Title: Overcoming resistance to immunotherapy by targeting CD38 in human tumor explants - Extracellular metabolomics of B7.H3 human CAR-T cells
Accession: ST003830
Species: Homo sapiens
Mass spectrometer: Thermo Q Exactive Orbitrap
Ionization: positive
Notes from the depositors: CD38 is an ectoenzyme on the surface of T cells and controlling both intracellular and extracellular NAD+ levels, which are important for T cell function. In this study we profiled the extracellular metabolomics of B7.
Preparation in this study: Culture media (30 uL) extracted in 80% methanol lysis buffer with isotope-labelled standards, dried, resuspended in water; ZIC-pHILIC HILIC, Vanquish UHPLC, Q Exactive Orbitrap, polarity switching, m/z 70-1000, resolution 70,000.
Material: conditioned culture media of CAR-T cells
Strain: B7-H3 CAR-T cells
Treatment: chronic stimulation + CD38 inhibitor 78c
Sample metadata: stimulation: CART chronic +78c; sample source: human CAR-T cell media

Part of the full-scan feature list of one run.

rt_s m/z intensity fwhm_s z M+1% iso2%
457 144.096 6.7e5 12 - - -
457 173.081 5.3e5 16 - - -
458 127.076 1.7e6 12 - - -
458 156.074 1.4e6 12 - - -
458 223.108 1.3e6 13 - - -
458 187.144 9.0e5 31 - - -
458 166.098 8.0e5 63 - - -
458 109.065 5.0e5 10 - - -
458 160.108 5.0e5 14 - - -
458 286.103 4.2e5 20 - - -
458 631.049 3.4e5 20 - - -
459 444.150 3.1e6 14 1 29 -
459 114.091 2.1e6 12 - - -
459 182.092 2.1e6 10 - - -
459 150.076 2.0e6 17 - - -
459 171.090 1.3e6 13 - - -
459 366.116 1.2e6 16 - - -
459 91.054 1.2e6 14 - - -
459 367.050 9.6e5 21 - - -
459 182.015 9.2e5 14 - - -
459 103.054 8.2e5 14 - - -
459 184.108 6.3e5 24 - - -
459 257.090 5.5e5 16 - - -
459 288.203 5.4e5 13 - - -
459 613.086 5.0e5 14 - - -
459 109.076 4.8e5 21 - - -
459 420.213 4.7e5 15 - - -
459 113.035 4.3e5 17 - - -
459 136.039 4.2e5 14 - - -
459 303.082 4.1e5 15 - - -
459 242.150 4.1e5 10 - - -
459 227.055 3.5e5 15 - - -
459 171.149 3.5e5 82 - - -
460 115.039 1.4e6 18 - - -
460 126.103 1.4e6 15 - - -
460 183.078 1.3e6 8 - - -
460 153.066 8.5e5 16 - - -
460 128.107 4.8e5 68 - - -
460 416.094 4.4e5 12 - - -
460 191.111 4.0e5 12 - - -
460 599.108 4.0e5 14 - - -
461 114.066 3.2e6 5 - - -
461 171.077 2.4e6 15 - - -
461 309.127 1.9e6 7 - - -
461 112.087 1.6e6 5 - - -
461 127.087 1.6e6 5 - - -
461 170.129 1.4e6 23 - - -
461 100.076 1.2e6 12 - - -
461 578.129 9.5e5 21 - - -
461 123.055 5.6e5 50 - - -
461 113.071 5.6e5 6 - - -
461 300.134 5.6e5 15 - - -
461 140.082 5.5e5 5 - - -
461 190.091 5.2e5 12 - - -
461 89.071 4.6e5 14 - - -
461 99.055 4.2e5 14 - - -
461 261.061 3.8e5 17 - - -
461 289.072 3.5e5 22 - - -
463 279.159 3.8e5 68 - - -
464 202.119 1.8e6 21 1 11 -
464 155.107 4.1e5 23 - - -
464 207.124 3.7e5 25 - - -
465 133.061 2.9e6 12 - - -
465 115.050 2.1e6 12 - - -
465 90.055 1.0e6 12 - - -
466 231.098 1.9e6 83 - - -
466 162.122 1.4e6 13 - - -
466 273.108 1.2e6 28 - - -
466 169.061 5.7e5 31 - - -
466 281.113 3.9e5 22 - - -
467 124.087 3.2e6 53 - - -
467 162.104 1.4e6 12 - - -
467 228.196 1.0e6 68 - - -
467 247.129 5.9e5 33 - - -
467 204.160 5.4e5 15 - - -
467 109.101 4.6e5 63 - - -
467 230.066 4.6e5 23 - - -
467 162.101 4.1e5 10 - - -
468 161.092 2.8e6 13 1 13 -
468 187.071 2.3e6 23 1 9 -
468 144.066 1.3e6 23 - - -
468 194.085 1.2e6 70 - - -
468 144.982 1.1e6 33 - - -
468 162.057 7.8e5 14 - - -
468 199.072 6.7e5 29 - - -
468 168.138 5.5e5 61 - - -
468 308.113 5.1e5 22 - - -
470 146.980 4.8e5 29 - - -
471 236.014 2.2e6 38 - - -
471 163.110 1.4e6 12 - - -
471 291.119 6.5e5 18 - - -
471 102.091 5.3e5 14 - - -
471 206.045 4.5e5 12 - - -
472 206.102 6.7e5 15 - - -
472 139.119 4.0e5 13 - - -
472 126.066 3.9e5 59 - - -
473 162.107 2.5e6 8 - - -
473 267.049 3.5e5 14 - - -
473 211.021 3.4e5 13 - - -
473 320.073 3.3e5 13 - - -
